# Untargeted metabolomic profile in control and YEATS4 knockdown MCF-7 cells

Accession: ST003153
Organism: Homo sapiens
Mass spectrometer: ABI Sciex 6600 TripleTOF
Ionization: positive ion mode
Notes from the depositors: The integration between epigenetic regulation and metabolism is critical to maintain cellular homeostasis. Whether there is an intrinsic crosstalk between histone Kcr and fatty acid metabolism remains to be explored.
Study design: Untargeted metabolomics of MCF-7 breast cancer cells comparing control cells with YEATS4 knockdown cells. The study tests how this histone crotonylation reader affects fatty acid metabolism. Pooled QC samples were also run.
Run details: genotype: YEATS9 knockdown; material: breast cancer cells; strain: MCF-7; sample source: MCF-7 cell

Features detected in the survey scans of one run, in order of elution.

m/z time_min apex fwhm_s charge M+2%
450.262 4.06 1.8e3 4 - -
451.229 4.06 1.7e3 4 - -
574.182 4.06 1.6e3 6 - -
366.705 4.06 1.5e3 3 - -
250.047 4.06 1.5e3 4 - -
387.192 4.06 1.5e3 8 - -
605.171 4.07 1.5e4 3 1 12
527.192 4.07 9.2e3 3 1 -
453.158 4.07 7.2e3 3 - -
465.188 4.07 3.0e3 3 - -
567.214 4.07 3.0e3 3 - -
168.072 4.07 2.9e3 4 - -
383.149 4.07 2.3e3 6 - -
513.181 4.07 1.6e3 4 - -
584.258 4.07 1.5e3 3 - -
382.082 4.08 6.6e3 5 - -
130.101 4.08 3.0e3 10 - -
423.176 4.08 2.6e3 4 - -
552.207 4.08 1.4e3 6 1 -
252.598 4.10 3.0e3 8 - -
329.055 4.10 1.5e3 7 - -
240.996 4.11 5.9e3 9 - -
286.986 4.11 1.9e3 7 - -
280.140 4.11 1.8e3 3 - -
410.057 4.11 1.6e3 8 1 -
204.041 4.13 6.4e3 8 - -
362.036 4.13 3.1e3 8 1 -
180.984 4.13 2.4e3 9 - -
338.981 4.13 2.4e3 8 - -
139.102 4.13 2.4e3 6 - -
414.969 4.13 2.2e3 9 - -
631.404 4.13 1.6e3 3 1 -
136.066 4.14 5.5e3 8 - -
72.082 4.14 2.3e3 4 - -
113.110 4.14 2.2e3 4 - -
219.142 4.15 6.7e3 5 - -
415.272 4.15 4.0e3 5 - -
414.973 4.16 1.9e3 9 - -
246.104 4.16 1.7e3 5 - -
229.163 4.18 4.5e3 9 - -
